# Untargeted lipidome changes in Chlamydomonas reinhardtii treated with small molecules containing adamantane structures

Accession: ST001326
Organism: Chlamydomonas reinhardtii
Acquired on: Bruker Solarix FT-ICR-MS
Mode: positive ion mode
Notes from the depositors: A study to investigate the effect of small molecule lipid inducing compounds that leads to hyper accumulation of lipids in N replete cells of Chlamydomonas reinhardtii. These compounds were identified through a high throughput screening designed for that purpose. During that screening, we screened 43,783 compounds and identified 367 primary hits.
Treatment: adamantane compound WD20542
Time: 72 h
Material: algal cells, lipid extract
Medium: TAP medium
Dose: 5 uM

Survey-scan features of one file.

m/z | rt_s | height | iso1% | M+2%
764.530 | 1518 | 2.0e6 | 55 | -
253.196 | 1518 | 1.9e6 | - | -
882.609 | 1519 | 2.6e6 | - | -
764.389 | 1519 | 2.0e6 | - | -
882.667 | 1519 | 3.2e6 | - | -
601.437 | 1519 | 2.0e6 | 47 | -
744.503 | 1520 | 7.1e6 | 23 | -
371.266 | 1520 | 5.3e6 | 42 | -
366.285 | 1520 | 3.5e6 | 49 | -
741.917 | 1520 | 3.5e6 | 43 | -
189.641 | 1520 | 3.3e6 | - | -
758.684 | 1520 | 3.1e6 | - | -
1509.919 | 1520 | 2.3e6 | - | -
742.125 | 1520 | 2.2e6 | - | -
1487.918 | 1520 | 2.1e6 | - | -
768.512 | 1520 | 2.1e6 | - | -
366.278 | 1520 | 6.7e6 | - | -
247.500 | 1520 | 3.8e6 | 44 | -
1486.582 | 1520 | 2.6e6 | 260 | -
379.811 | 1520 | 2.4e6 | - | -
1510.011 | 1520 | 2.2e6 | 86 | 42
247.509 | 1520 | 2.0e6 | 58 | -
1485.579 | 1521 | 7.7e6 | 230 | -
742.014 | 1521 | 4.0e6 | 47 | -
247.511 | 1521 | 3.2e6 | 36 | -
247.518 | 1521 | 2.6e6 | - | -
758.295 | 1521 | 2.4e6 | - | -
1499.957 | 1521 | 2.2e6 | - | -
1855.209 | 1521 | 1.9e6 | 122 | -
764.505 | 1521 | 1.9e6 | 52 | -
743.372 | 1522 | 8.1e6 | 27 | -
2225.378 | 1522 | 3.6e6 | - | -
706.407 | 1522 | 3.4e6 | 51 | -
185.628 | 1522 | 2.3e6 | - | -
185.631 | 1522 | 1.9e6 | - | -
252.869 | 1522 | 6.9e6 | - | -
1489.997 | 1522 | 1.9e6 | - | -
764.440 | 1523 | 3.3e6 | 29 | -
704.475 | 1523 | 2.9e6 | - | -
1484.415 | 1523 | 2.3e6 | - | -
768.473 | 1523 | 2.1e6 | - | -
247.506 | 1524 | 3.6e6 | 43 | -
371.227 | 1524 | 3.1e6 | - | -
1505.973 | 1524 | 2.1e6 | - | -
353.265 | 1524 | 2.0e6 | 57 | -
602.507 | 1524 | 4.2e6 | - | -
1500.049 | 1524 | 3.6e6 | - | -
189.642 | 1525 | 4.9e6 | - | -
1500.960 | 1525 | 2.4e6 | - | -
908.680 | 1525 | 1.9e6 | - | -
816.496 | 1526 | 8.1e6 | 51 | 17
408.287 | 1526 | 5.1e6 | 17 | -
1445.579 | 1526 | 2.4e6 | 87 | 40
151.719 | 1526 | 2.2e6 | - | -
1471.995 | 1526 | 2.9e6 | 85 | -
817.438 | 1526 | 2.4e6 | - | -
845.642 | 1526 | 2.1e6 | - | -
843.584 | 1527 | 8.0e6 | - | -
253.186 | 1527 | 5.4e6 | - | -
1445.890 | 1527 | 5.0e6 | - | -
843.522 | 1527 | 3.7e6 | 54 | -
1501.052 | 1527 | 3.5e6 | 60 | -
252.887 | 1527 | 3.0e6 | - | -
780.492 | 1527 | 2.7e6 | - | -
408.313 | 1527 | 2.2e6 | - | -
421.803 | 1527 | 2.2e6 | - | -
843.459 | 1527 | 2.1e6 | - | -
408.789 | 1528 | 2.7e6 | 34 | -
1447.895 | 1528 | 2.5e6 | 54 | -
952.417 | 1528 | 2.0e6 | - | -
704.507 | 1528 | 4.7e6 | - | -
818.605 | 1528 | 4.6e6 | - | -
816.437 | 1528 | 4.3e6 | - | -
189.892 | 1528 | 3.9e6 | - | -
189.657 | 1528 | 3.6e6 | - | -
189.896 | 1528 | 3.4e6 | - | -
253.180 | 1528 | 3.3e6 | - | -
408.302 | 1528 | 2.8e6 | 51 | -
379.822 | 1528 | 2.4e6 | - | -
1096.727 | 1528 | 2.2e6 | 65 | -
189.901 | 1528 | 2.0e6 | - | -
704.455 | 1529 | 5.9e6 | 43 | -
844.587 | 1529 | 4.7e6 | 34 | -
1516.101 | 1529 | 4.0e6 | 98 | -
1923.885 | 1529 | 2.8e6 | - | -
253.206 | 1529 | 2.6e6 | - | -
704.411 | 1529 | 2.0e6 | - | -
730.523 | 1529 | 2.0e6 | - | -
1472.908 | 1529 | 1.9e6 | - | -
252.852 | 1530 | 6.5e6 | - | -
189.642 | 1530 | 6.4e6 | 12 | -
730.498 | 1530 | 1.9e6 | - | -
252.847 | 1530 | 6.1e6 | - | -
1932.178 | 1530 | 5.1e6 | - | -
952.497 | 1530 | 4.1e6 | 57 | 20
252.883 | 1530 | 2.7e6 | - | -
189.651 | 1531 | 6.8e6 | - | -
759.649 | 1532 | 5.2e6 | 33 | -
183.138 | 1532 | 4.6e6 | - | -
730.465 | 1532 | 2.7e6 | - | -
379.754 | 1532 | 5.6e6 | - | -
952.564 | 1532 | 5.3e6 | - | -
645.834 | 1532 | 2.3e6 | - | -
1932.157 | 1533 | 5.3e6 | - | -
1940.525 | 1533 | 4.5e6 | - | -
758.764 | 1533 | 3.2e6 | - | -
1475.036 | 1533 | 2.4e6 | - | -
1490.034 | 1534 | 5.6e6 | - | -
379.815 | 1534 | 2.6e6 | - | -
861.629 | 1534 | 5.8e6 | - | -
758.333 | 1535 | 7.0e6 | - | -
1009.679 | 1535 | 4.5e6 | 70 | -
758.285 | 1535 | 3.3e6 | - | -
1009.484 | 1535 | 1.9e6 | 73 | -
732.657 | 1536 | 5.7e6 | - | -
860.509 | 1536 | 3.1e6 | - | -
1474.029 | 1536 | 2.4e6 | - | -
1626.203 | 1536 | 2.0e6 | - | -
183.138 | 1536 | 5.7e6 | - | -
1491.085 | 1536 | 5.1e6 | - | -
732.746 | 1536 | 3.4e6 | - | -
1009.573 | 1536 | 3.1e6 | 74 | 33
819.581 | 1536 | 1.9e6 | - | -
800.515 | 1537 | 3.5e6 | 58 | -
801.563 | 1537 | 2.8e6 | 31 | -
860.443 | 1537 | 1.9e6 | - | -
860.574 | 1538 | 6.8e6 | 63 | -
366.229 | 1538 | 2.5e6 | - | -
861.512 | 1538 | 1.9e6 | - | -
849.650 | 1538 | 4.5e6 | - | -
244.213 | 1538 | 4.1e6 | - | -
910.693 | 1538 | 3.8e6 | - | -
244.509 | 1538 | 3.2e6 | 25 | -
733.683 | 1538 | 3.1e6 | - | -
1464.063 | 1539 | 6.3e6 | 88 | -
183.389 | 1539 | 3.5e6 | - | -
579.517 | 1539 | 2.6e6 | - | -
1625.201 | 1539 | 2.5e6 | 100 | 84
926.722 | 1539 | 2.4e6 | - | -
758.266 | 1539 | 1.9e6 | - | -
733.629 | 1540 | 6.0e6 | 31 | -
926.486 | 1540 | 5.0e6 | - | -
735.546 | 1540 | 4.9e6 | - | -
733.343 | 1540 | 4.8e6 | 30 | -
244.525 | 1540 | 4.5e6 | 25 | -
183.392 | 1540 | 3.1e6 | - | -
939.575 | 1540 | 2.5e6 | - | -
817.459 | 1540 | 2.4e6 | - | -
244.177 | 1540 | 8.5e6 | - | -
244.181 | 1540 | 8.4e6 | 57 | -
183.147 | 1540 | 8.1e6 | - | -
790.434 | 1540 | 4.5e6 | 44 | -
800.560 | 1540 | 4.3e6 | - | -
733.735 | 1540 | 2.3e6 | - | -
183.397 | 1540 | 2.0e6 | - | -
790.490 | 1541 | 7.4e6 | - | -
758.685 | 1541 | 3.4e6 | - | -
395.306 | 1541 | 3.1e6 | - | -
850.653 | 1541 | 2.8e6 | - | -
395.296 | 1541 | 2.7e6 | 47 | -
911.699 | 1541 | 2.6e6 | - | -
367.263 | 1542 | 7.4e6 | - | -
926.548 | 1542 | 7.0e6 | 64 | -
366.787 | 1542 | 5.1e6 | - | -
754.482 | 1542 | 4.3e6 | 44 | -
952.737 | 1542 | 4.0e6 | 64 | -
244.533 | 1542 | 2.7e6 | - | -
884.490 | 1542 | 2.4e6 | - | -
925.706 | 1542 | 1.9e6 | - | -
366.243 | 1543 | 7.6e6 | - | -
183.152 | 1543 | 4.4e6 | - | -
910.633 | 1543 | 2.8e6 | - | -
780.530 | 1543 | 2.5e6 | - | -
912.704 | 1543 | 2.1e6 | 55 | -
755.522 | 1543 | 2.0e6 | 66 | -
940.583 | 1543 | 1.9e6 | 54 | -
1936.304 | 1544 | 5.8e6 | - | -
849.597 | 1544 | 3.7e6 | 56 | -
1600.191 | 1544 | 2.7e6 | - | -
395.808 | 1544 | 2.0e6 | - | -
927.489 | 1544 | 2.9e6 | - | -
732.736 | 1544 | 2.7e6 | - | -
885.628 | 1545 | 6.9e6 | - | -
395.282 | 1545 | 5.9e6 | 44 | -
817.518 | 1545 | 4.7e6 | 57 | -
732.690 | 1545 | 4.5e6 | - | -
927.581 | 1545 | 3.8e6 | - | -
408.797 | 1545 | 2.8e6 | 58 | -
952.588 | 1546 | 3.7e6 | - | -
754.542 | 1546 | 2.1e6 | 54 | -
791.493 | 1546 | 3.3e6 | 32 | -
927.665 | 1546 | 1.9e6 | - | -
244.204 | 1547 | 7.4e6 | - | -
926.577 | 1547 | 6.6e6 | - | -
884.558 | 1547 | 6.4e6 | 60 | -
1601.198 | 1547 | 2.3e6 | - | -
889.634 | 1547 | 1.9e6 | - | -
442.325 | 1548 | 3.5e6 | 61 | -
1944.709 | 1548 | 2.9e6 | - | -
926.412 | 1548 | 2.9e6 | - | -
244.188 | 1548 | 7.5e6 | - | -
183.142 | 1548 | 5.0e6 | - | -
952.761 | 1548 | 4.8e6 | - | -
910.717 | 1548 | 3.8e6 | - | -
614.558 | 1548 | 3.7e6 | 39 | -
953.592 | 1548 | 2.4e6 | - | -
939.602 | 1548 | 2.3e6 | - | -
579.523 | 1548 | 2.1e6 | - | -
252.862 | 1549 | 2.5e6 | - | -
366.322 | 1549 | 2.3e6 | - | -
379.286 | 1550 | 5.3e6 | - | -
758.368 | 1550 | 2.4e6 | - | -
754.518 | 1550 | 4.1e6 | - | -
863.650 | 1550 | 3.9e6 | - | -
851.666 | 1550 | 2.6e6 | - | -
851.608 | 1550 | 1.9e6 | 66 | -
888.670 | 1551 | 2.3e6 | - | -
754.543 | 1551 | 2.0e6 | - | -
862.586 | 1552 | 5.8e6 | 54 | 29
366.309 | 1552 | 4.2e6 | - | -
862.663 | 1553 | 6.2e6 | 62 | -
678.640 | 1553 | 4.3e6 | 41 | -
812.614 | 1553 | 2.4e6 | - | -
872.508 | 1554 | 6.9e6 | 32 | -
887.674 | 1554 | 5.6e6 | - | -
1936.299 | 1554 | 5.6e6 | - | -
886.635 | 1555 | 7.3e6 | 59 | 39
678.670 | 1555 | 6.8e6 | 50 | 11
953.765 | 1555 | 3.6e6 | - | -
912.690 | 1555 | 3.3e6 | - | -
678.583 | 1555 | 2.5e6 | 58 | -
678.628 | 1556 | 3.6e6 | - | -
862.524 | 1556 | 3.6e6 | 61 | -
593.519 | 1556 | 2.9e6 | 42 | -
742.479 | 1556 | 2.5e6 | 39 | -
925.690 | 1556 | 2.1e6 | - | -
843.658 | 1556 | 2.0e6 | - | -
1927.973 | 1556 | 4.2e6 | - | -
816.619 | 1556 | 3.4e6 | - | -
1032.646 | 1556 | 2.8e6 | - | -
912.645 | 1556 | 2.5e6 | 61 | -
1032.532 | 1556 | 1.9e6 | - | -
593.568 | 1557 | 7.0e6 | 44 | -
817.641 | 1557 | 5.2e6 | - | -
1940.496 | 1557 | 4.4e6 | - | -
863.641 | 1557 | 3.4e6 | - | -
593.550 | 1557 | 3.3e6 | 43 | -
1923.829 | 1557 | 2.7e6 | - | -
816.569 | 1557 | 2.5e6 | - | -
927.650 | 1557 | 2.4e6 | - | -
862.602 | 1558 | 4.8e6 | - | -
746.535 | 1558 | 2.2e6 | - | -
913.705 | 1558 | 1.9e6 | - | -
679.628 | 1558 | 1.9e6 | - | -
871.487 | 1558 | 7.1e6 | 70 | -
791.602 | 1558 | 3.8e6 | - | -
1031.590 | 1558 | 3.1e6 | 79 | -
852.691 | 1558 | 2.6e6 | - | -
952.724 | 1559 | 4.2e6 | - | -
927.745 | 1559 | 3.4e6 | - | -
1031.644 | 1559 | 3.3e6 | - | -
928.669 | 1559 | 2.8e6 | - | -
925.729 | 1559 | 2.4e6 | - | -
954.682 | 1560 | 4.5e6 | - | -
851.657 | 1560 | 3.9e6 | 69 | 34
952.666 | 1560 | 3.2e6 | 77 | -
851.549 | 1560 | 2.2e6 | 67 | -
645.291 | 1560 | 2.0e6 | - | -
862.636 | 1560 | 6.1e6 | - | -
851.687 | 1560 | 4.3e6 | - | -
927.701 | 1560 | 3.1e6 | - | -
890.645 | 1560 | 1.9e6 | - | -
645.811 | 1561 | 2.6e6 | - | -
891.621 | 1561 | 2.5e6 | - | -
893.510 | 1561 | 1.9e6 | - | -
886.572 | 1562 | 6.9e6 | 59 | -
954.738 | 1562 | 6.6e6 | 60 | -
928.763 | 1562 | 4.6e6 | - | -
928.723 | 1562 | 4.4e6 | 65 | -
443.333 | 1562 | 2.7e6 | 58 | -
791.569 | 1562 | 2.5e6 | - | -
720.539 | 1562 | 7.9e6 | - | -
954.778 | 1562 | 6.9e6 | 60 | -
912.734 | 1562 | 4.1e6 | 60 | -
721.520 | 1562 | 2.7e6 | - | -
646.278 | 1562 | 2.1e6 | - | -
851.646 | 1563 | 3.5e6 | - | -
955.684 | 1563 | 3.2e6 | - | -
891.647 | 1563 | 3.2e6 | - | -
645.788 | 1563 | 2.5e6 | - | -
790.565 | 1564 | 3.8e6 | - | -
720.561 | 1564 | 5.9e6 | - | -
884.647 | 1564 | 2.6e6 | - | -
721.542 | 1565 | 4.3e6 | 30 | -
746.553 | 1565 | 3.4e6 | 55 | -
720.461 | 1565 | 3.3e6 | 44 | -
746.574 | 1566 | 2.7e6 | 56 | -
889.715 | 1566 | 2.3e6 | - | -
746.515 | 1566 | 2.2e6 | 48 | -
721.564 | 1567 | 3.1e6 | 30 | -
893.690 | 1567 | 2.2e6 | - | -
682.543 | 1567 | 1.9e6 | - | -
748.499 | 1568 | 2.7e6 | 57 | -
1944.677 | 1568 | 2.8e6 | - | -
891.670 | 1569 | 3.2e6 | 64 | -
955.609 | 1569 | 2.6e6 | - | -
914.700 | 1569 | 1.9e6 | 77 | -
913.685 | 1570 | 2.0e6 | - | -
819.594 | 1570 | 2.4e6 | - | -
957.756 | 1570 | 2.0e6 | - | -
709.541 | 1571 | 6.5e6 | 26 | -
1927.945 | 1571 | 4.1e6 | - | -
954.609 | 1571 | 3.7e6 | - | -
864.619 | 1571 | 3.1e6 | - | -
998.689 | 1571 | 1.9e6 | 67 | -
1936.283 | 1572 | 5.6e6 | - | -
1932.101 | 1572 | 5.1e6 | - | -
865.656 | 1572 | 3.2e6 | - | -
1923.807 | 1572 | 3.1e6 | - | -
733.518 | 1572 | 8.7e6 | - | -
1010.678 | 1572 | 3.2e6 | 33 | -
853.677 | 1572 | 2.7e6 | - | -
893.636 | 1572 | 2.1e6 | - | -
854.648 | 1574 | 4.3e6 | - | -
759.574 | 1574 | 4.2e6 | - | -
1009.613 | 1574 | 2.6e6 | 65 | -
1009.563 | 1574 | 2.2e6 | 76 | -
887.639 | 1574 | 1.9e6 | - | -
881.644 | 1574 | 3.1e6 | - | -
792.578 | 1574 | 3.1e6 | - | -
914.713 | 1574 | 2.1e6 | 69 | -
748.523 | 1574 | 2.1e6 | 51 | -
838.636 | 1575 | 3.8e6 | 68 | -
890.544 | 1576 | 3.8e6 | - | -
891.656 | 1576 | 3.8e6 | - | -
824.582 | 1576 | 2.0e6 | - | -
814.633 | 1576 | 4.3e6 | - | -
818.606 | 1576 | 3.1e6 | - | -
838.533 | 1576 | 2.2e6 | 63 | -
932.708 | 1576 | 1.9e6 | 59 | -
854.678 | 1577 | 3.6e6 | - | -
893.683 | 1577 | 3.3e6 | - | -
820.630 | 1577 | 2.2e6 | - | -
880.688 | 1578 | 8.2e6 | 57 | 22
795.586 | 1578 | 8.0e6 | 69 | 21
406.292 | 1578 | 6.0e6 | 53 | -
864.541 | 1578 | 4.9e6 | 58 | -
795.486 | 1578 | 4.3e6 | 53 | 20
880.543 | 1578 | 3.8e6 | 67 | 25
710.567 | 1578 | 2.6e6 | - | -
854.597 | 1578 | 2.5e6 | 64 | 33
891.548 | 1578 | 2.4e6 | - | -
932.736 | 1578 | 2.1e6 | 67 | -
1607.170 | 1578 | 1.9e6 | - | -
440.317 | 1578 | 1.9e6 | 63 | -
796.542 | 1578 | 3.0e6 | - | -
929.670 | 1578 | 2.5e6 | - | -
367.318 | 1578 | 2.2e6 | - | -
824.612 | 1578 | 2.2e6 | - | -
397.780 | 1578 | 2.1e6 | 53 | -
748.501 | 1578 | 1.9e6 | - | -
864.680 | 1579 | 8.1e6 | 64 | -
890.606 | 1579 | 7.1e6 | 61 | -
1936.298 | 1579 | 5.8e6 | - | -
838.663 | 1579 | 4.6e6 | 70 | -
838.594 | 1579 | 3.0e6 | 70 | -
854.569 | 1579 | 2.4e6 | - | -
855.679 | 1579 | 2.2e6 | - | -
867.671 | 1579 | 2.1e6 | - | -
894.693 | 1579 | 2.0e6 | - | -
406.320 | 1579 | 2.0e6 | - | -
708.464 | 1580 | 7.8e6 | 46 | -
795.608 | 1580 | 6.8e6 | - | -
880.606 | 1580 | 5.8e6 | 69 | 23
855.652 | 1580 | 2.7e6 | - | -
864.602 | 1580 | 6.5e6 | 61 | -
766.632 | 1580 | 2.8e6 | 58 | -
812.459 | 1580 | 2.5e6 | 57 | -
406.307 | 1580 | 2.5e6 | 54 | -
795.540 | 1581 | 4.9e6 | - | -
891.695 | 1582 | 4.9e6 | - | -
930.692 | 1582 | 3.6e6 | - | -
853.567 | 1582 | 3.5e6 | - | -
853.697 | 1583 | 7.0e6 | 53 | 29
871.467 | 1583 | 6.0e6 | 65 | 21
892.703 | 1583 | 5.6e6 | - | -
866.692 | 1583 | 5.3e6 | 64 | -
930.781 | 1583 | 4.6e6 | 62 | 28
956.696 | 1583 | 4.5e6 | 53 | -
367.307 | 1583 | 4.2e6 | 43 | -
862.721 | 1583 | 3.1e6 | - | -
929.763 | 1583 | 3.1e6 | - | -
444.358 | 1583 | 2.7e6 | 60 | -
930.616 | 1583 | 2.3e6 | 64 | -
840.672 | 1583 | 2.1e6 | 63 | -
746.550 | 1583 | 2.0e6 | - | -
853.628 | 1584 | 6.5e6 | - | -
956.793 | 1584 | 6.0e6 | 65 | -
956.620 | 1584 | 3.2e6 | 60 | -
929.596 | 1584 | 3.1e6 | - | -
